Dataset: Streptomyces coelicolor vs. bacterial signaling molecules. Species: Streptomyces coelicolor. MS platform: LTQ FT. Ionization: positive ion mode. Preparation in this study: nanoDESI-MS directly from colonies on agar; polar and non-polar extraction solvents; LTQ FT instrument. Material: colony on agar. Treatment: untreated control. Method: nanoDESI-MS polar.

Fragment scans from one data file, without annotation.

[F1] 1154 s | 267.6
strong (>30%): 203.0 249.1
medium (5-30%): 135.9 210.9 221.0 250.1
weak (<5%): 154.9 204.0 222.0 239.1 251.1 257.6 258.2 258.8

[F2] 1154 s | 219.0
strong (>30%): 175.0 200.0 200.9
medium (5-30%): 73.8 86.0 89.8 118.9 171.9 172.9 182.0 202.0
weak (<5%): 101.9 130.0 159.1 173.9 176.1 183.0 202.9

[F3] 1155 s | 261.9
strong (>30%): 131.9 135.9 233.0 243.0 244.1
medium (5-30%): 86.0 147.1 147.9 155.1 200.9 215.0 216.1 217.1 225.0 234.2 245.1 251.6 252.1

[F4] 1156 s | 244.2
strong (>30%): 195.9 197.1 198.1 215.1 216.1 225.0 226.1
medium (5-30%): 86.1 114.0 115.9 130.0 173.1 174.0 184.1 200.1 201.1 203.2 209.2

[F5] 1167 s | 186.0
strong (>30%): 104.9 166.9 167.9
medium (5-30%): 157.0 169.0
weak (<5%): 114.0 138.0 139.0 139.9 141.0 154.9 158.0 176.7

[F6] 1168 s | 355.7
strong (>30%): 130.0 147.1 310.2 337.1 338.1 346.6
medium (5-30%): 128.9 209.1 226.0 240.1 241.1 265.8 295.1 309.2 311.2 326.2 339.2 345.7

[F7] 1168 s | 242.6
strong (>30%): 225.0 226.1
medium (5-30%): 128.9 196.0 197.0 212.1 215.0 224.0
weak (<5%): 85.8 112.0 153.1 198.0 209.0 233.7 234.4

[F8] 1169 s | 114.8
strong (>30%): 69.9 85.8
medium (5-30%): 86.8 96.0 96.9

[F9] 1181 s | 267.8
strong (>30%): 135.9 203.0 249.1 250.1
medium (5-30%): 204.0 210.9 221.0 251.0
weak (<5%): 152.0 154.9 222.0 223.1 224.0 239.1 257.6 258.1 258.7

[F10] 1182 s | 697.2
strong (>30%): 651.3 652.3 678.3 679.3
medium (5-30%): 453.2 549.5 550.3 551.3 568.2 581.3 582.2 597.3 653.3 666.1 677.3 680.2 686.6
weak (<5%): 654.2

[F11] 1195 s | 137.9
strong (>30%): 80.8 94.0 95.0 108.9 110.0 119.9 120.9 126.3
medium (5-30%): 56.9 81.8 91.9 95.9 117.4 118.9 123.8 125.5 127.6 129.6

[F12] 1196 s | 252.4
strong (>30%): 165.9 223.1 234.0 235.0
medium (5-30%): 110.0 136.0 138.0 178.1 193.0 205.1 206.0 207.1 207.9 224.1 233.0 236.0 242.9
weak (<5%): 208.8

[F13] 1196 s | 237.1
strong (>30%): 109.9 163.0 166.0 166.9 191.0 208.0 209.0 218.0 219.0
medium (5-30%): 83.8 110.9 145.9 162.0 190.0 192.0 220.0 227.4 228.2

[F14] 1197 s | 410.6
strong (>30%): 279.0 378.3 379.3 391.3 392.2 393.2 395.3
medium (5-30%): 213.1 229.9 240.1 319.9 364.3 365.2 366.3 394.2 396.3 400.9 401.5

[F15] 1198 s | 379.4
strong (>30%): 237.2 238.1 239.0 286.3
medium (5-30%): 182.9 199.0 252.2 265.1 278.0 279.1 280.1 287.3 349.4 350.2 351.3 360.4 361.3 362.3

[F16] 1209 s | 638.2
strong (>30%): 262.1 373.2 391.2 506.2 619.1 620.2
medium (5-30%): 491.2 508.1 509.2 522.1 524.2 540.3 576.3 593.1 594.2 602.3 621.2 627.9

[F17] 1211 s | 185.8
strong (>30%): 104.9 166.9 167.9
medium (5-30%): 157.0 169.0
weak (<5%): 85.9 122.0 139.0 140.0 140.9 155.0 157.9
